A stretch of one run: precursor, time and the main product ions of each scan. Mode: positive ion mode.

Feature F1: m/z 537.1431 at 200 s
strong (>30%): 205.0161 223.0271 241.0365 371.0795
medium (5-30%): 159.0114 160.0811 184.1026 259.0521 260.0553 372.0897

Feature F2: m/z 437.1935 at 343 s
strong (>30%): 437.1916
medium (5-30%): 110.0677 124.9482 184.0772 197.0856 226.0486 257.1844 298.2805 343.1132 373.1635

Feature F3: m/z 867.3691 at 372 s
strong (>30%): 453.1676
medium (5-30%): 176.0673 183.1238 344.1524 415.7099 429.9212 437.1917 454.1686 455.1655 455.2246

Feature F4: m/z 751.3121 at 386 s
strong (>30%): 437.1931
medium (5-30%): 193.0161 248.1265 302.9787 335.2226 337.1069 337.2878 338.1018 437.2481 438.1987

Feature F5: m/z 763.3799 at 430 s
strong (>30%): 421.2325
medium (5-30%): 184.0728 344.1195 365.1311 419.1786 422.2361 423.2423
weak (<5%): 184.1044 321.1475 437.2149

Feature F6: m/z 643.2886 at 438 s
strong (>30%): 365.1365
medium (5-30%): 184.0731 211.1647 264.2650 339.3753 345.2604 366.1379 366.1794 367.1366 561.4103

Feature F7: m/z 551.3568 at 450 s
strong (>30%): 551.3546
medium (5-30%): 86.0908 149.0871 184.0726 250.1752 264.2683 302.1349 323.2561 386.3025 478.0959

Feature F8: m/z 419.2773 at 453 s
strong (>30%): 419.2772
medium (5-30%): 95.0845 169.0977 243.1094 307.2733 313.2113 349.0742 357.2325 403.2405 417.4095

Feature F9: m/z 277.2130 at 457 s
strong (>30%): 121.0260 149.0219
medium (5-30%): 119.0816 122.0917 142.1075 150.0279 189.9544 192.0973 243.1353 263.1578

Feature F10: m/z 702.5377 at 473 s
strong (>30%): 184.0718 321.2366
medium (5-30%): 89.0568 155.0093 177.1107 311.2972 350.2736 359.2563 377.2664 605.5530

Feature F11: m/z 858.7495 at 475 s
strong (>30%): 184.0724 560.4998
medium (5-30%): 204.0853 247.1409 283.0212 292.3235 321.2369 561.5028 562.5048 579.5330

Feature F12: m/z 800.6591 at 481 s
strong (>30%): 184.0725
medium (5-30%): 185.0795 252.2648 264.2666 265.2764 391.3544 403.2510 602.5870 604.5981 620.6032

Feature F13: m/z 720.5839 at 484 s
strong (>30%): 184.0732
medium (5-30%): 239.2296 393.2585 577.5179 578.5283 605.5762 720.5848
weak (<5%): 150.1374 343.2240 579.5209

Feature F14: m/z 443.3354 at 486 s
strong (>30%): 443.3367
medium (5-30%): 107.0831 121.0616 121.0954 139.0695 169.0824 171.1150 193.1265 264.9668 298.2191

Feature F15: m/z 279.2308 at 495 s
strong (>30%): 109.0982 149.0229
medium (5-30%): 81.0718 83.0816 95.0866 104.0623 107.0441 121.0296 121.0638 149.0483

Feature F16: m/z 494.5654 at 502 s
strong (>30%): 494.5675
medium (5-30%): 101.0706 184.0729 186.9988 243.2840 256.2628 363.2048 422.3299 459.8230 491.3424

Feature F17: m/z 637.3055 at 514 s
strong (>30%): 525.1764 581.2419 582.2474 637.3093
medium (5-30%): 147.1139 337.0255 351.2467 393.0872 495.3958 496.4032

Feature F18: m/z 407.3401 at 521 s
strong (>30%): 184.0721 264.2650 405.2979 407.3444
medium (5-30%): 89.0577 124.9969 133.0824 193.1978 221.1498 391.2202

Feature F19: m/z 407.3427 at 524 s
strong (>30%): 184.0732 407.3404
medium (5-30%): 97.0995 98.9832 182.0825 185.0721 203.1426 251.1507 264.2637 265.2677

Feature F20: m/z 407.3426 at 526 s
strong (>30%): 407.3430
medium (5-30%): 136.1105 182.0832 183.1212 184.0718 185.0715 251.0426 264.2679 265.2742 291.2098

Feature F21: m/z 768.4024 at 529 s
strong (>30%): 184.0740
medium (5-30%): 138.0562 164.0035 203.1785 264.2640 342.3050 563.5550 627.5281 628.5408 675.6346

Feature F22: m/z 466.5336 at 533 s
strong (>30%): 466.5338
medium (5-30%): 101.0686 125.0593 174.1102 185.1331 199.0519 235.2467 294.3147 307.2558 464.2422

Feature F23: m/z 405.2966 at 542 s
strong (>30%): 121.0636 122.0960 124.0897 125.0007 182.0827 184.0743 308.9760 386.3800 403.4039 405.3009

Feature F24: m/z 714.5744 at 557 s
strong (>30%): 184.0726 577.5192
medium (5-30%): 98.9830 121.1000 185.0736 265.2534 308.2999 352.2156 386.2393 575.4995

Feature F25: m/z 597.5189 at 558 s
strong (>30%): 115.0844 341.2749
medium (5-30%): 173.0079 308.2919 323.2706 324.2535 371.3268 411.3837 411.3954 597.5245

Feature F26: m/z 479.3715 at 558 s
strong (>30%): 107.0831 124.0833 226.2548 254.2822 255.2879 257.1241 264.2715 345.2450 464.5162 479.3723

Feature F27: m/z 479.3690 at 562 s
strong (>30%): 95.0851 115.0297 157.1020 254.2823 258.2790 286.3036 419.3459 434.1767 464.5246 479.3755

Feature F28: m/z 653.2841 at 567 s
strong (>30%): 264.2680 265.2719 282.2800
medium (5-30%): 149.0241 184.0735 229.1169 254.2795 597.2193 632.6317 653.2756

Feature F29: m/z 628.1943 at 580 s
strong (>30%): 223.0629 285.0105 299.0623 355.0682 356.0676 359.0284 371.1052
medium (5-30%): 184.0775 267.0002 281.0535

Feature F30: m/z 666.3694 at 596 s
strong (>30%): 509.1831 621.3126
medium (5-30%): 223.0490 279.1161 282.2773 335.1740 453.1230 510.1848 565.2485 622.3157

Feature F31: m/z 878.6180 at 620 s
strong (>30%): 184.0708 264.2675 305.9803 518.4924 519.4962 536.5023 698.5581
medium (5-30%): 506.4969 537.5062 732.5176

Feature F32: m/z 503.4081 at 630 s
strong (>30%): 93.0737 99.1143 132.1087 152.0778 177.1269 195.1430 256.2696 264.1846 500.5189 503.4046

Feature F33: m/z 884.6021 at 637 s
strong (>30%): 884.6028
medium (5-30%): 184.0732 275.1907 305.9852 335.2092 575.5309 607.5673 868.7347 880.4818 882.4834

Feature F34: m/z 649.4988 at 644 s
strong (>30%): 264.2691 647.4573 649.5003
medium (5-30%): 262.2555 282.2801 292.2993 589.4672 591.4856 646.6228 647.5602

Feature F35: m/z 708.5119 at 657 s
strong (>30%): 184.0713 607.3887 608.3923 663.4517
medium (5-30%): 495.2653 551.3319 552.3329 565.5535 609.4052 664.4489

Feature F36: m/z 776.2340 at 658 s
strong (>30%): 184.0719 355.0733 371.1030
medium (5-30%): 146.9799 223.0629 299.0641 356.0703 429.0916 721.4897 772.6210

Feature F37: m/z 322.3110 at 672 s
strong (>30%): 97.0481 322.3116
medium (5-30%): 91.0499 95.0846 109.0254 109.0752 163.1158 209.1503 236.1961 242.1414

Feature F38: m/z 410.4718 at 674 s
strong (>30%): 410.4708
medium (5-30%): 97.0987 105.0562 133.0847 184.0718 214.2492 253.1360 270.1886 379.3442 408.3619

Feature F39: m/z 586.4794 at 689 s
strong (>30%): 308.2936 586.4798
medium (5-30%): 189.1307 307.3109 309.2953 325.3199 327.0749 448.7993 583.4661 584.6031

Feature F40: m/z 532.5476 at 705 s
strong (>30%): 91.0520 95.0829 128.8719 284.2945 327.3668 364.1915 530.2789 530.2903 530.4614 532.5424

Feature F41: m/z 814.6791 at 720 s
strong (>30%): 184.0734 616.6035
medium (5-30%): 264.2701 265.2665 266.2712 282.2805 604.6016 617.6002 634.6191 810.6103

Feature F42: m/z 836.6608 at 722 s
strong (>30%): 297.0970 836.6569
medium (5-30%): 62.9719 89.0544 90.9725 184.0715 199.1625 227.2121 660.8726 779.6081

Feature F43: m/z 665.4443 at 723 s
strong (>30%): 264.2686 265.2735
medium (5-30%): 101.0828 252.2676 521.4579 551.3267 630.6289 663.4691 663.5098 663.6143

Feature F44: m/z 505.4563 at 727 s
strong (>30%): 101.0716 121.0989 211.1735 240.2661 251.1573 271.3240 277.2166 284.2976 341.3486 387.2918

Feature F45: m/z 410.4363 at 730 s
strong (>30%): 410.4362
medium (5-30%): 83.9101 85.1002 97.0998 98.0935 116.0537 156.0802 193.0856 369.3846 408.3237

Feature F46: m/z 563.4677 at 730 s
strong (>30%): 264.2686 282.2787
medium (5-30%): 252.2735 256.2809 265.2702 283.2870 503.4453 518.5330 548.5483 563.4688

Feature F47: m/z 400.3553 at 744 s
strong (>30%): 400.3599
medium (5-30%): 98.9853 106.0646 128.1169 147.0794 184.0676 244.1658 259.1907 329.2754 396.9235

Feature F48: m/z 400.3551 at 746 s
strong (>30%): 400.3576
medium (5-30%): 109.0977 121.0988 158.1029 177.1453 206.1285 299.0917 301.1613 384.3215 385.3387

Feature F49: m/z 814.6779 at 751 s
strong (>30%): 184.0730
medium (5-30%): 99.0071 264.2674 265.2725 370.3672 616.6085 617.6096 618.6174 634.6176 810.6268

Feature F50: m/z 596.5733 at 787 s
strong (>30%): 264.2677 282.2770
medium (5-30%): 82.0411 115.0830 122.0784 252.2713 265.2700 325.2615 480.5182 546.5676

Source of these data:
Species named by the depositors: Pseudomonas aeruginosa group
MS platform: maXis
Sample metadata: material: sputum culture in artificial CF medium; health: cystic fibrosis; setting: pH 6
Study: WinCF pH Experiments
Accession: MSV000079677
